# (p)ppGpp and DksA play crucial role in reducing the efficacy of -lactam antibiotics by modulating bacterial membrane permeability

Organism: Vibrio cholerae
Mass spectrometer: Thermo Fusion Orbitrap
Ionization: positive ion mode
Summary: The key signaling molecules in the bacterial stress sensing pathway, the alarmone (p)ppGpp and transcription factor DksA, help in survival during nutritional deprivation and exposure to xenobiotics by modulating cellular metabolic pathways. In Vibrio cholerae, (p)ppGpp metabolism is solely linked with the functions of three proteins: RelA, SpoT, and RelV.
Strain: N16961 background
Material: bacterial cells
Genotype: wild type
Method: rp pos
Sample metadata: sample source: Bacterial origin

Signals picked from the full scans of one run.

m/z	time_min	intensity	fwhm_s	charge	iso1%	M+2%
103.9782	8.43	1.6e4	164	-	-	-
225.1476	8.43	1.0e4	12	-	-	-
212.0529	8.43	9.9e3	19	-	-	-
237.1104	8.43	9.2e3	16	-	-	-
165.9869	8.43	7.6e3	14	-	-	-
211.2057	8.43	7.3e3	21	-	-	-
229.1409	8.46	1.6e4	39	-	-	-
442.3011	8.46	1.4e4	81	-	-	-
302.1445	8.46	9.2e3	28	-	-	-
144.9482	8.46	8.0e3	34	-	-	-
202.0331	8.49	2.0e4	56	-	-	-
267.1227	8.49	1.0e4	16	-	-	-
265.1046	8.49	7.6e3	11	-	-	-
166.0355	8.52	1.7e4	58	-	-	-
307.1157	8.52	1.2e4	25	-	-	-
209.0784	8.52	9.5e3	9	-	-	-
235.1905	8.52	9.0e3	9	-	-	-
317.1361	8.55	2.1e4	11	-	-	-
285.1308	8.55	1.7e4	11	-	-	-
205.0119	8.55	1.4e4	107	-	-	-
405.2461	8.55	1.2e4	7	-	-	-
289.1047	8.55	1.2e4	19	-	-	-
143.9968	8.55	1.1e4	175	-	-	-
150.0155	8.55	9.6e3	26	-	-	-
235.0964	8.58	2.6e4	11	-	-	-
257.0784	8.58	2.0e4	7	-	-	-
209.1536	8.58	1.7e4	482	-	-	-
302.1720	8.58	1.3e4	132	-	-	-
291.1201	8.58	1.3e4	12	-	-	-
175.0754	8.61	4.1e4	11	-	-	-
251.1251	8.61	2.7e4	14	-	-	-
173.9848	8.61	1.7e4	104	-	-	-
121.0165	8.61	1.5e4	65	-	-	-
207.1016	8.61	1.2e4	67	-	-	-
144.1019	8.61	9.0e3	18	-	-	-
207.1379	8.64	2.1e4	16	-	-	-
195.1016	8.64	1.2e4	95	-	-	-
563.1618	8.64	9.3e3	30	-	-	-
217.1199	8.67	4.2e4	9	-	-	-
280.1756	8.67	1.1e4	12	-	-	-
